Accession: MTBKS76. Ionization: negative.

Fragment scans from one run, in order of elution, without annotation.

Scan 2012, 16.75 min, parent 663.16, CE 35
443.05, 100
510.97, 6
593.65, 4
601.33, 79
602.42, 11
616.05, 8
616.91, 18

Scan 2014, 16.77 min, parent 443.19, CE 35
129.49, 19
142.89, 49
149.05, 18
161.03, 64
179.13, 12
188.94, 60
218.89, 60
220.04, 34
220.87, 100
223.11, 20
236.97, 58
280.97, 60
289.00, 16
305.94, 24
345.81, 13
347.93, 13
352.95, 18
363.23, 17
387.21, 16
395.27, 12
396.10, 21
425.15, 33

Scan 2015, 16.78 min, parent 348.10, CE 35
206.93, 100
207.98, 4
278.88, 3
290.89, 29
304.03, 100
304.98, 6

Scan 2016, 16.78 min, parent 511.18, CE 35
443.06, 3
465.08, 100
466.06, 21

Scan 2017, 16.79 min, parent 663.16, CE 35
443.19, 86
510.98, 5
526.96, 4
593.44, 4
594.25, 9
594.96, 6
601.22, 100
602.39, 20
615.83, 12
616.89, 34
617.89, 6

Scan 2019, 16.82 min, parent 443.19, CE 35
142.93, 47
148.87, 11
158.91, 29
160.97, 51
162.93, 26
179.03, 41
189.07, 59
201.22, 13
219.10, 100
220.05, 20
220.90, 71
221.76, 24
223.00, 46
236.97, 95
238.13, 19
263.10, 18
281.14, 60
306.13, 24
348.01, 11
358.33, 11
397.57, 24
425.20, 62

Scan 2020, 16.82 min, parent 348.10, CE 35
206.96, 94
208.06, 4
278.88, 4
290.88, 26
304.06, 100
305.06, 6

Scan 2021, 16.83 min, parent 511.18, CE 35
443.09, 4
464.16, 4
465.08, 100
466.09, 21

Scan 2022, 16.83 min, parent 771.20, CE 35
300.99, 4
609.04, 100
610.13, 25

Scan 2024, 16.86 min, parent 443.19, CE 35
131.07, 17
142.91, 36
161.07, 46
163.01, 10
178.76, 20
189.16, 14
207.14, 10
218.96, 66
221.00, 100
221.97, 16
222.85, 39
237.13, 64
281.06, 40
353.03, 19
359.09, 22
374.92, 15
395.84, 16
397.06, 42
398.92, 9
400.00, 12
425.09, 17
425.92, 28

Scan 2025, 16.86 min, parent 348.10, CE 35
207.00, 100
208.10, 4
290.83, 27
304.05, 98
305.07, 4

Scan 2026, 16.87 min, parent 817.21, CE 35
421.96, 9
465.11, 28
465.74, 18
469.01, 10
510.87, 12
590.18, 8
592.02, 16
594.11, 7
599.21, 73
607.94, 8
651.97, 9
686.85, 7
697.28, 8
769.69, 38
770.62, 75
771.31, 100
773.34, 7
794.98, 9
795.59, 9
796.35, 12
797.27, 11
800.38, 16

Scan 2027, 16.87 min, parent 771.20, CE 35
301.09, 4
609.04, 100
610.11, 28

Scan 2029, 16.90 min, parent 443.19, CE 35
142.82, 12
161.08, 20
163.11, 9
179.05, 12
218.87, 46
219.65, 11
220.98, 100
222.19, 15
223.08, 17
237.14, 19
281.12, 29
305.88, 13
352.93, 13
373.80, 10
374.89, 19
394.99, 28
396.11, 31
397.00, 30
397.99, 25
398.80, 21
405.83, 8
425.20, 16

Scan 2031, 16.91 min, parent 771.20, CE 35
609.03, 100
609.98, 26

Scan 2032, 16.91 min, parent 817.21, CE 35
296.73, 3
510.78, 4
590.24, 7
599.39, 24
600.31, 8
619.30, 4
654.85, 5
678.42, 7
688.70, 3
732.24, 4
747.35, 5
748.88, 7
755.57, 4
768.35, 4
769.34, 8
769.97, 12
770.99, 100
772.36, 3
781.38, 3
795.26, 3
796.02, 4
798.77, 4

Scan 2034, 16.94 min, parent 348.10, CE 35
207.01, 91
208.04, 3
290.92, 26
303.96, 100
305.10, 4

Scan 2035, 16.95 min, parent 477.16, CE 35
388.07, 4
430.97, 100
432.05, 9

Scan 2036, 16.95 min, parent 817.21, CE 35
471.78, 3
574.16, 3
599.37, 29
600.38, 11
607.09, 3
732.91, 6
749.59, 4
769.57, 5
771.01, 100
772.10, 4
780.82, 3
796.23, 5
798.14, 5

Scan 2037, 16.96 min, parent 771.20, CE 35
300.98, 3
609.05, 100
610.03, 28

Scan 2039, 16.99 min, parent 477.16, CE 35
431.09, 100
432.04, 9

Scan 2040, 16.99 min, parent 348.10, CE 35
207.01, 97
208.13, 4
290.83, 27
303.95, 100
305.10, 5

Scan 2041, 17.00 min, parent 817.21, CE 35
432.47, 4
599.30, 33
600.27, 8
749.52, 3
769.60, 9
771.03, 100
772.99, 3
794.92, 7
795.96, 6

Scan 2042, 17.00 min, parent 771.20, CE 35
609.03, 100
610.02, 29

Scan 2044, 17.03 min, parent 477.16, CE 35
431.01, 100
431.97, 9

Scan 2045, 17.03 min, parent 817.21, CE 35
468.70, 3
589.98, 8
591.60, 5
599.33, 43
600.47, 17
607.63, 3
608.25, 5
636.91, 4
674.83, 5
680.42, 3
732.79, 4
740.08, 3
747.84, 4
749.33, 3
769.63, 9
771.07, 100
795.24, 4
797.16, 6

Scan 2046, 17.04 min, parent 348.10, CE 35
206.96, 100
208.07, 4
290.89, 25
303.31, 7
304.02, 97
305.12, 5

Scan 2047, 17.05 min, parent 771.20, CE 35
609.01, 100
610.05, 26

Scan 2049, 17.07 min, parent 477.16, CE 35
388.05, 4
431.00, 100
432.03, 10

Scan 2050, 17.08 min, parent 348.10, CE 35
206.98, 100
208.10, 5
290.90, 24
302.91, 4
304.00, 100
304.98, 7

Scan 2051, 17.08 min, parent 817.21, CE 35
599.43, 34
600.42, 14
608.02, 7
724.89, 4
748.80, 3
769.67, 14
770.98, 100
771.82, 5
795.09, 8

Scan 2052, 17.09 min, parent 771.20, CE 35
609.05, 100
610.02, 25

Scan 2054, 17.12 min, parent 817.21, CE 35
596.80, 3
599.33, 26
600.36, 8
608.31, 4
614.03, 4
688.94, 5
748.45, 4
771.03, 100
794.98, 5
796.25, 4

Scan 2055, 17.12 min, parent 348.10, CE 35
206.97, 90
208.10, 4
290.87, 26
303.01, 3
304.01, 100
305.04, 7

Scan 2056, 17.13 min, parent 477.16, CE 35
291.05, 3
388.05, 5
431.00, 100
432.15, 12

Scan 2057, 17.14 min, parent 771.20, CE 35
609.02, 100
610.10, 30

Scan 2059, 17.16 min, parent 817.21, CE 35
489.84, 3
599.27, 12
607.84, 5
652.88, 5
725.21, 3
770.96, 100
771.78, 4
795.15, 5

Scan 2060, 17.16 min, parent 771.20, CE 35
300.93, 3
609.07, 100
610.12, 26

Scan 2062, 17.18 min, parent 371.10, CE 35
162.93, 45
164.11, 3
286.83, 4
324.95, 100
325.99, 12

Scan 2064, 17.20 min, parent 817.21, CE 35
599.32, 9
607.04, 6
607.95, 5
653.80, 5
768.74, 8
769.82, 12
771.15, 100
795.13, 8
807.29, 5

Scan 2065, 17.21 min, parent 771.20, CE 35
301.03, 4
609.04, 100
610.12, 31

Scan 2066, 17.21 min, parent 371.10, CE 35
162.92, 45
324.97, 100
325.95, 9

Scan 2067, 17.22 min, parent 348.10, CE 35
184.94, 3
206.96, 100
208.12, 4
290.90, 27
304.00, 98
305.12, 6

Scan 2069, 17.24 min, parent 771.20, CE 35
609.07, 100
610.11, 27

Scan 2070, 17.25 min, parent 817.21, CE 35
594.64, 4
599.44, 4
607.28, 4
607.95, 5
680.51, 6
769.10, 9
769.89, 4
771.06, 100
794.87, 6

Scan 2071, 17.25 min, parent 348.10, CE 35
185.10, 4
206.92, 95
208.06, 4
278.90, 3
290.88, 29
304.02, 100
305.07, 7

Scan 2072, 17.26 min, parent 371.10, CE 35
162.95, 39
209.06, 4
286.86, 8
324.94, 100
325.93, 12

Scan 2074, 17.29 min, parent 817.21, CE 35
594.92, 3
608.05, 5
653.02, 4
769.95, 7
771.14, 100
794.06, 4
795.04, 10
796.03, 3

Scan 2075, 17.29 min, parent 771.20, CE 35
300.94, 3
609.08, 100
610.09, 26

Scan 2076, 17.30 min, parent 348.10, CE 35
185.02, 4
206.98, 93
208.04, 4
290.88, 26
304.00, 100
305.12, 6

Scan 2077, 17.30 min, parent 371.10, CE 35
162.91, 28
209.07, 6
286.88, 12
324.95, 100
325.87, 12

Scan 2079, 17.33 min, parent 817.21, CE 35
608.19, 5
653.07, 4
770.04, 9
771.11, 100
794.97, 9

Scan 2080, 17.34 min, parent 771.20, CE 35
301.10, 3
609.02, 100
610.03, 28

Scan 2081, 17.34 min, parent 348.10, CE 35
185.02, 4
207.01, 99
208.11, 3
278.82, 3
290.81, 24
304.00, 100
305.07, 6

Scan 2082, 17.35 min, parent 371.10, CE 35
162.99, 27
209.07, 10
286.77, 17
324.98, 100
326.04, 11

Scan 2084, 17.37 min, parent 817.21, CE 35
769.05, 4
770.49, 6
771.15, 100
795.26, 7

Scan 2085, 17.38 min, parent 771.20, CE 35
301.01, 3
609.04, 100
610.05, 28

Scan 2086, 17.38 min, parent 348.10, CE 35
185.14, 3
206.94, 98
208.03, 4
290.85, 28
304.01, 100
305.02, 5

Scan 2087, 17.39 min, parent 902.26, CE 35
272.04, 4
306.02, 100
307.06, 9
595.07, 3
625.09, 3
720.78, 3
741.03, 13
764.20, 3
771.02, 11
773.02, 12
833.22, 11
834.38, 7
835.28, 5
854.81, 73
855.96, 22
884.02, 8

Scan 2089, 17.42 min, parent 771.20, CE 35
609.06, 100
610.04, 26
